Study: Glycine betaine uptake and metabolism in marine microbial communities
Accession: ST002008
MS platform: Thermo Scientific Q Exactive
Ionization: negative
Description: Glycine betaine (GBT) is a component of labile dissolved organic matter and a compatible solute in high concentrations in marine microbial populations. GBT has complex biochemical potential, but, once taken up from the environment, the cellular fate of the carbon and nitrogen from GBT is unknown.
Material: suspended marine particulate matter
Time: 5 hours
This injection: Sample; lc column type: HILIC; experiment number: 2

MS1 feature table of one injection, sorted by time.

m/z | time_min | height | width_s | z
87.0188 | 18.49 | 1.3e5 | 30 | -
121.0396 | 18.52 | 2.3e5 | 16 | -
227.9815 | 18.52 | 2.3e5 | 23 | -
187.0619 | 18.52 | 2.3e5 | 12 | -
203.9284 | 18.52 | 2.1e5 | 42 | -
134.9809 | 18.52 | 1.8e5 | 16 | -
190.0729 | 18.52 | 1.7e5 | 8 | -
101.0233 | 18.52 | 1.5e5 | 96 | -
150.0300 | 18.52 | 1.1e5 | 7 | -
101.0344 | 18.52 | 9.3e4 | 10 | -
130.0400 | 18.55 | 5.8e5 | 8 | -
93.0082 | 18.55 | 3.7e5 | 4 | -
157.0511 | 18.55 | 3.4e5 | 14 | -
173.0461 | 18.55 | 2.7e5 | 10 | -
189.0776 | 18.55 | 2.6e5 | 13 | -
202.0730 | 18.55 | 2.3e5 | 18 | -
89.0133 | 18.55 | 1.7e5 | 10 | -
133.0397 | 18.55 | 1.7e5 | 7 | -
133.0591 | 18.55 | 1.1e5 | 7 | -
193.0726 | 18.55 | 1.1e5 | 10 | -
60.9566 | 18.57 | 3.1e5 | 40 | -
160.0507 | 18.57 | 1.8e5 | 10 | -
304.9203 | 18.57 | 1.4e5 | 10 | -
244.9035 | 18.58 | 1.8e5 | 17 | -
230.9671 | 18.58 | 9.4e4 | 9 | -
61.0270 | 18.60 | 3.2e5 | 39 | -
108.0192 | 18.60 | 2.5e5 | 18 | -
61.9982 | 18.60 | 2.3e5 | 8 | -
198.9553 | 18.60 | 9.9e4 | 13 | -
141.0004 | 18.60 | 8.9e4 | 6 | -
122.0349 | 18.62 | 5.5e5 | 7 | -
96.0079 | 18.62 | 1.6e5 | 6 | -
280.9057 | 18.63 | 2.6e5 | 41 | -
174.9735 | 18.63 | 1.4e5 | 9 | -
223.9250 | 18.66 | 1.1e5 | 8 | -
61.0358 | 18.68 | 3.2e5 | 54 | -
232.9240 | 18.68 | 1.5e5 | 28 | -
129.0547 | 18.68 | 1.1e5 | 9 | -
173.9769 | 18.68 | 1.0e5 | 8 | -
286.8883 | 18.69 | 1.8e5 | 8 | -
72.0079 | 18.69 | 1.4e5 | 6 | -
184.9374 | 18.69 | 1.2e5 | 13 | -
220.9163 | 18.71 | 9.3e4 | 12 | -
215.0738 | 18.73 | 1.8e5 | 17 | -
112.9981 | 18.73 | 1.7e5 | 12 | -
129.0911 | 18.73 | 1.4e5 | 86 | -
339.9046 | 18.73 | 1.1e5 | 8 | -
137.9395 | 18.74 | 1.5e5 | 28 | -
198.0780 | 18.74 | 1.5e5 | 11 | -
98.9656 | 18.74 | 1.5e5 | 45 | -
105.9346 | 18.76 | 1.2e5 | 14 | -
61.9983 | 18.77 | 2.3e5 | 6 | -
253.9026 | 18.77 | 1.9e5 | 91 | -
138.0187 | 18.77 | 1.1e5 | 10 | -
171.1383 | 18.77 | 1.0e5 | 21 | -
146.0238 | 18.79 | 9.6e4 | 9 | -
133.9841 | 18.82 | 1.9e5 | 61 | -
99.0188 | 18.84 | 2.5e5 | 8 | -
72.0078 | 18.84 | 1.4e5 | 13 | -
95.0239 | 18.85 | 5.2e5 | 6 | -
133.0509 | 18.85 | 5.2e5 | 14 | -
150.0664 | 18.85 | 5.1e5 | 10 | -
108.0192 | 18.85 | 5.0e5 | 15 | -
175.0618 | 18.85 | 5.0e5 | 8 | -
110.0348 | 18.85 | 4.9e5 | 6 | -
121.0396 | 18.85 | 4.9e5 | 8 | -
186.0779 | 18.85 | 4.4e5 | 8 | -
149.0459 | 18.85 | 4.0e5 | 6 | -
93.0082 | 18.85 | 3.8e5 | 21 | -
161.0460 | 18.85 | 3.4e5 | 6 | -
187.0619 | 18.85 | 3.3e5 | 6 | -
65.9972 | 18.85 | 2.9e5 | 8 | -
138.0662 | 18.85 | 2.6e5 | 28 | -
160.0507 | 18.85 | 2.4e5 | 12 | -
166.0614 | 18.85 | 2.3e5 | 5 | -
111.0189 | 18.85 | 2.3e5 | 22 | -
125.0345 | 18.85 | 2.3e5 | 8 | -
60.9672 | 18.85 | 2.3e5 | 9 | -
120.0192 | 18.85 | 1.9e5 | 5 | -
190.0728 | 18.85 | 1.8e5 | 4 | -
140.0455 | 18.85 | 1.7e5 | 9 | -
134.0714 | 18.85 | 1.6e5 | 7 | -
150.0301 | 18.85 | 1.1e5 | 9 | -
286.8884 | 18.87 | 1.3e5 | 9 | -
69.0082 | 18.90 | 1.9e5 | 6 | -
63.9994 | 18.91 | 1.6e5 | 10 | -
198.9557 | 18.93 | 1.2e5 | 6 | -
256.8906 | 18.93 | 1.0e5 | 18 | -
120.9712 | 18.95 | 1.3e5 | 7 | -
135.9441 | 18.96 | 2.8e5 | 73 | -
80.0105 | 18.96 | 1.3e5 | 9 | -
165.0185 | 18.98 | 1.0e5 | 16 | -
256.9466 | 18.99 | 1.7e5 | 51 | -
87.0188 | 18.99 | 1.5e5 | 25 | -
92.0242 | 19.01 | 6.4e5 | 8 | -
110.0430 | 19.01 | 1.2e5 | 9 | -
61.0269 | 19.02 | 3.4e5 | 53 | -
60.9736 | 19.02 | 1.5e5 | 13 | -
125.0346 | 19.04 | 2.7e5 | 7 | -
172.0622 | 19.04 | 2.0e5 | 10 | -
164.0457 | 19.04 | 1.8e5 | 10 | -
178.0615 | 19.04 | 1.6e5 | 9 | -
140.0456 | 19.04 | 1.5e5 | 5 | -
159.0302 | 19.04 | 1.5e5 | 5 | -
257.9214 | 19.04 | 1.3e5 | 7 | -
100.0393 | 19.04 | 1.3e5 | 17 | -
188.0571 | 19.04 | 1.3e5 | 5 | -
150.0298 | 19.04 | 1.2e5 | 5 | -
225.0890 | 19.04 | 1.2e5 | 8 | -
121.0508 | 19.06 | 6.5e5 | 6 | -
159.0668 | 19.06 | 5.9e5 | 6 | -
118.0399 | 19.06 | 5.7e5 | 7 | -
171.0668 | 19.06 | 4.9e5 | 12 | -
130.0400 | 19.06 | 4.9e5 | 11 | -
157.0511 | 19.06 | 4.8e5 | 12 | -
133.0509 | 19.06 | 4.4e5 | 7 | -
95.0239 | 19.06 | 4.1e5 | 8 | -
162.0664 | 19.06 | 3.7e5 | 8 | -
189.0775 | 19.06 | 3.6e5 | 8 | -
147.0667 | 19.06 | 3.6e5 | 8 | -
110.0348 | 19.06 | 2.9e5 | 14 | -
133.0397 | 19.06 | 2.8e5 | 9 | -
144.0557 | 19.06 | 2.6e5 | 6 | -
119.0240 | 19.06 | 2.6e5 | 7 | -
187.0619 | 19.06 | 2.5e5 | 10 | -
161.0460 | 19.06 | 2.2e5 | 8 | -
116.0243 | 19.06 | 2.1e5 | 9 | -
173.0461 | 19.06 | 2.0e5 | 10 | -
216.0887 | 19.06 | 1.9e5 | 9 | -
228.0889 | 19.06 | 1.9e5 | 8 | -
201.0778 | 19.06 | 1.6e5 | 8 | -
232.9241 | 19.06 | 1.5e5 | 27 | -
96.0555 | 19.06 | 1.4e5 | 8 | -
184.0622 | 19.06 | 1.3e5 | 9 | -
66.0085 | 19.07 | 6.2e5 | 24 | -
111.0552 | 19.07 | 3.0e5 | 27 | -
137.0346 | 19.07 | 2.7e5 | 23 | -
198.0780 | 19.07 | 2.6e5 | 11 | -
202.0730 | 19.07 | 2.2e5 | 14 | -
146.0714 | 19.07 | 2.1e5 | 10 | -
166.0615 | 19.07 | 1.9e5 | 12 | -
119.0604 | 19.07 | 1.2e5 | 12 | -
117.0185 | 19.07 | 1.1e5 | 8 | -
203.0936 | 19.07 | 1.1e5 | 8 | -
60.9789 | 19.10 | 3.1e5 | 13 | -
338.8958 | 19.10 | 1.5e5 | 16 | -
138.0187 | 19.10 | 1.3e5 | 17 | -
60.9569 | 19.12 | 3.1e5 | 17 | -
61.0053 | 19.12 | 2.1e5 | 21 | -
72.0079 | 19.13 | 1.1e5 | 8 | -
94.9794 | 19.15 | 4.4e5 | 171 | -
272.9243 | 19.15 | 2.6e5 | 55 | -
190.0729 | 19.15 | 2.2e5 | 12 | -
113.0345 | 19.15 | 1.4e5 | 11 | -
80.9156 | 19.15 | 1.3e5 | 11 | -
63.9994 | 19.17 | 1.4e5 | 5 | -
198.9555 | 19.17 | 1.0e5 | 14 | -
143.1068 | 19.18 | 2.8e5 | 8 | -
117.0183 | 19.18 | 1.4e5 | 10 | -
286.8886 | 19.21 | 1.4e5 | 16 | -
137.9396 | 19.23 | 1.4e5 | 22 | -
132.9833 | 19.24 | 4.8e5 | 64 | -
337.9065 | 19.24 | 2.0e5 | 12 | -
245.9138 | 19.26 | 2.2e5 | 8 | -
114.9350 | 19.29 | 1.7e5 | 8 | -
304.9203 | 19.29 | 1.0e5 | 9 | -
265.9102 | 19.31 | 2.7e5 | 19 | -
236.9147 | 19.31 | 1.3e5 | 13 | -
222.9297 | 19.31 | 1.2e5 | 8 | -
93.0082 | 19.34 | 3.6e5 | 11 | -
144.0557 | 19.34 | 2.8e5 | 20 | -
119.0240 | 19.34 | 2.8e5 | 13 | -
116.0243 | 19.34 | 2.6e5 | 7 | -
94.0286 | 19.34 | 2.1e5 | 8 | -
138.0298 | 19.34 | 1.1e5 | 8 | -
187.0619 | 19.35 | 3.0e5 | 12 | -
133.0397 | 19.35 | 2.1e5 | 7 | -
201.0778 | 19.35 | 1.9e5 | 7 | -
60.9789 | 19.35 | 1.8e5 | 18 | -
164.0456 | 19.35 | 1.8e5 | 8 | -
171.0668 | 19.37 | 6.2e5 | 8 | -
133.0509 | 19.37 | 5.3e5 | 7 | -
60.9565 | 19.37 | 3.2e5 | 17 | -
146.0350 | 19.37 | 2.5e5 | 12 | -
198.0781 | 19.37 | 2.3e5 | 7 | -
60.9668 | 19.37 | 2.1e5 | 20 | -
146.0715 | 19.37 | 1.9e5 | 13 | -
72.0079 | 19.37 | 1.4e5 | 9 | -
257.9212 | 19.39 | 1.3e5 | 7 | -
138.0188 | 19.39 | 1.3e5 | 6 | -
129.0911 | 19.40 | 1.3e5 | 26 | -
61.0271 | 19.42 | 3.5e5 | 45 | -
96.0556 | 19.42 | 1.5e5 | 23 | -
60.8696 | 19.45 | 6.6e5 | 7 | -
80.9156 | 19.45 | 1.3e5 | 14 | -
107.0240 | 19.46 | 6.5e5 | 6 | -
124.0505 | 19.46 | 6.3e5 | 8 | -
157.0512 | 19.46 | 6.2e5 | 4 | -
66.0085 | 19.46 | 6.0e5 | 11 | -
110.0348 | 19.46 | 5.6e5 | 5 | -
